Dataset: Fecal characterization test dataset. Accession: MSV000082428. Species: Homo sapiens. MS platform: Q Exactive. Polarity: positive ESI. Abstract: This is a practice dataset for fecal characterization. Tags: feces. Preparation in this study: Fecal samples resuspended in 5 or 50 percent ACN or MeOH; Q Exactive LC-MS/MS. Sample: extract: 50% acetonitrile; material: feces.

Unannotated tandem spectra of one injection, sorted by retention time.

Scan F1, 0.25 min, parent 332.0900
# MINOR [4–15 %]
207.051 196.868 143.032 272.074 296.073 84.081 226.069 211.058
# MAJOR [15–50 %]
149.993 134.019 112.896 211.106
# DOMINANT [> 50 %]
314.084 332.095

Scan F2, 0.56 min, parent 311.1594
# MAJOR [15–50 %]
136.075 84.081 165.054 136.039 86.096 126.055 116.071 120.080 84.044 110.060 122.071
# DOMINANT [> 50 %]
70.065 213.123 311.156

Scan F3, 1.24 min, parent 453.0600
# TRACE [≤ 4 %]
220.028 283.031 404.848 254.034 124.161 246.005 110.072 180.210 162.973
# MINOR [4–15 %]
256.048
# MAJOR [15–50 %]
453.060 238.039
# DOMINANT [> 50 %]
282.028 264.018

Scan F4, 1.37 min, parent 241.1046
# TRACE [≤ 4 %]
177.156 177.140 121.101 151.073 163.943
# MINOR [4–15 %]
223.143 162.054 70.065 86.096 69.070
# DOMINANT [> 50 %]
241.104

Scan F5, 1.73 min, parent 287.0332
# TRACE [≤ 4 %]
84.080 264.046
# MINOR [4–15 %]
86.096 220.028 265.022 246.007 70.065 162.054 72.081 283.030
# MAJOR [15–50 %]
238.038 256.048
# DOMINANT [> 50 %]
264.018 282.028

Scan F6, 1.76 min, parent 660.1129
# MINOR [4–15 %]
602.036 75.965 86.096 83.040
# DOMINANT [> 50 %]
282.028 453.060 264.019

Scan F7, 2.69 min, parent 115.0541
# TRACE [≤ 4 %]
69.034
# MINOR [4–15 %]
90.948 74.938 73.938 92.948 68.050 69.070
# MAJOR [15–50 %]
115.054 72.937 56.965
# DOMINANT [> 50 %]
70.065

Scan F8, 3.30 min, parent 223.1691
# MAJOR [15–50 %]
205.158 187.148 149.096 79.054 131.085
# DOMINANT [> 50 %]
95.086 81.070 121.101 109.101 107.085 93.070 223.166 163.148 67.055

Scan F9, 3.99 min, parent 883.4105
# MINOR [4–15 %]
422.159 72.081 250.144 324.095 617.250 169.097
# MAJOR [15–50 %]
137.060 439.186 315.134 201.054 291.065 256.060 298.107
# DOMINANT [> 50 %]
323.091

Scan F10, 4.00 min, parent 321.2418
# MAJOR [15–50 %]
121.101 93.070 107.085 135.117 303.232 133.101 69.070
# DOMINANT [> 50 %]
95.085 81.070 109.101 95.049 123.117 321.245 109.065

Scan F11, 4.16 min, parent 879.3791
# TRACE [≤ 4 %]
178.058 422.161 201.054 324.093
# MINOR [4–15 %]
411.191 72.081 291.064 248.128
# MAJOR [15–50 %]
145.028 323.091 439.186
# DOMINANT [> 50 %]
177.055

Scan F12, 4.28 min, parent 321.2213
# MINOR [4–15 %]
121.101 123.117 119.085
# MAJOR [15–50 %]
169.101 239.143 195.117 95.085 303.207 81.070 109.101 107.086
# DOMINANT [> 50 %]
321.219 213.127 277.194

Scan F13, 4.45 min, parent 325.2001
# MINOR [4–15 %]
109.101 97.065 81.070 95.085 93.070 123.080 151.112 107.086 151.075 105.070 91.054 261.185
# MAJOR [15–50 %]
133.101
# DOMINANT [> 50 %]
325.198

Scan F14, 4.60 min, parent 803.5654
# TRACE [≤ 4 %]
213.163 355.262 305.226 159.117 324.240 185.133
# MINOR [4–15 %]
360.262 171.117 323.237 213.128 343.255
# MAJOR [15–50 %]
342.251 359.258
# DOMINANT [> 50 %]
341.248

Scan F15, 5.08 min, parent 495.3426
# MINOR [4–15 %]
334.235 320.221 81.070
# MAJOR [15–50 %]
183.185 166.159 128.070 477.331 432.311 100.112 128.107 130.086
# DOMINANT [> 50 %]
84.081 255.170 495.348

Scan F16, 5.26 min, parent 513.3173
# TRACE [≤ 4 %]
209.115 345.236 406.853 121.101 101.032 56.900
# MINOR [4–15 %]
495.305
# MAJOR [15–50 %]
327.194
# DOMINANT [> 50 %]
513.315

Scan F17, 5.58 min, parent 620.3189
# MINOR [4–15 %]
620.320 413.266 231.046
# DOMINANT [> 50 %]
230.042

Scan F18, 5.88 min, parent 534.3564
# TRACE [≤ 4 %]
133.101 213.956
# MINOR [4–15 %]
339.232 284.172 175.112 196.133 147.117 138.092 121.101
# MAJOR [15–50 %]
534.358
# DOMINANT [> 50 %]
283.169

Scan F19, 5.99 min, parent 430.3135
# MINOR [4–15 %]
107.086 135.117 215.180 109.101 147.117 339.270 95.086 321.258 161.133 174.094 175.148
# MAJOR [15–50 %]
92.053
# DOMINANT [> 50 %]
75.027 430.311

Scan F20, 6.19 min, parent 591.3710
# TRACE [≤ 4 %]
110.071 468.573 247.101 95.085 422.905 93.105
# MINOR [4–15 %]
104.107 115.036
# MAJOR [15–50 %]
499.324
# DOMINANT [> 50 %]
591.372 277.089

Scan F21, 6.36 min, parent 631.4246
# TRACE [≤ 4 %]
318.182
# MINOR [4–15 %]
336.194 358.206
# MAJOR [15–50 %]
353.200
# DOMINANT [> 50 %]
335.189 317.178

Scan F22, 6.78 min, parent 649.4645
# TRACE [≤ 4 %]
488.716 210.035 240.777 350.410 68.054 54.979 97.871
# MINOR [4–15 %]
155.010 292.935
# MAJOR [15–50 %]
337.233 335.219
# DOMINANT [> 50 %]
649.465

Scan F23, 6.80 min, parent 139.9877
# TRACE [≤ 4 %]
97.991 90.947 93.070 56.943
# MINOR [4–15 %]
72.937 98.961 113.964 139.988 114.089
# MAJOR [15–50 %]
74.097 98.984 57.935
# DOMINANT [> 50 %]
116.972 56.965

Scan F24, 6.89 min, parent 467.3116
# TRACE [≤ 4 %]
193.119 313.274 194.128 294.314 155.010 283.206 81.070 414.663 157.870
# MINOR [4–15 %]
318.248
# MAJOR [15–50 %]
317.245
# DOMINANT [> 50 %]
467.312

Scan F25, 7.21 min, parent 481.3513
# TRACE [≤ 4 %]
389.303 104.107 86.097 341.305 312.260 270.925 147.029 139.895 67.055
# MINOR [4–15 %]
318.248
# MAJOR [15–50 %]
115.036 317.245
# DOMINANT [> 50 %]
481.350

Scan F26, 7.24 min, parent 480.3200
# TRACE [≤ 4 %]
126.022 194.128 135.117 433.057 104.107 132.095 299.865 119.086 297.870
# MINOR [4–15 %]
318.248
# DOMINANT [> 50 %]
480.320 317.245

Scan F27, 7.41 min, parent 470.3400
# TRACE [≤ 4 %]
78.923 50.960
# MINOR [4–15 %]
115.037 322.281 213.090
# MAJOR [15–50 %]
155.010 98.984
# DOMINANT [> 50 %]
470.336 321.276

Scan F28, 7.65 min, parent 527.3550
# MINOR [4–15 %]
88.040 342.310 278.710 166.969 207.915 81.940 79.043
# DOMINANT [> 50 %]
527.355

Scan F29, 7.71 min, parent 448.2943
# TRACE [≤ 4 %]
172.049 95.086 151.075 243.173 296.173 171.080 338.142 183.977
# MINOR [4–15 %]
364.237 300.237
# DOMINANT [> 50 %]
448.294 299.234

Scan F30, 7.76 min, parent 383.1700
# MINOR [4–15 %]
55.935 61.087
# MAJOR [15–50 %]
72.937 90.948 81.070 337.165 151.076 147.116 107.086 67.055 108.958 95.085 252.149
# DOMINANT [> 50 %]
383.168
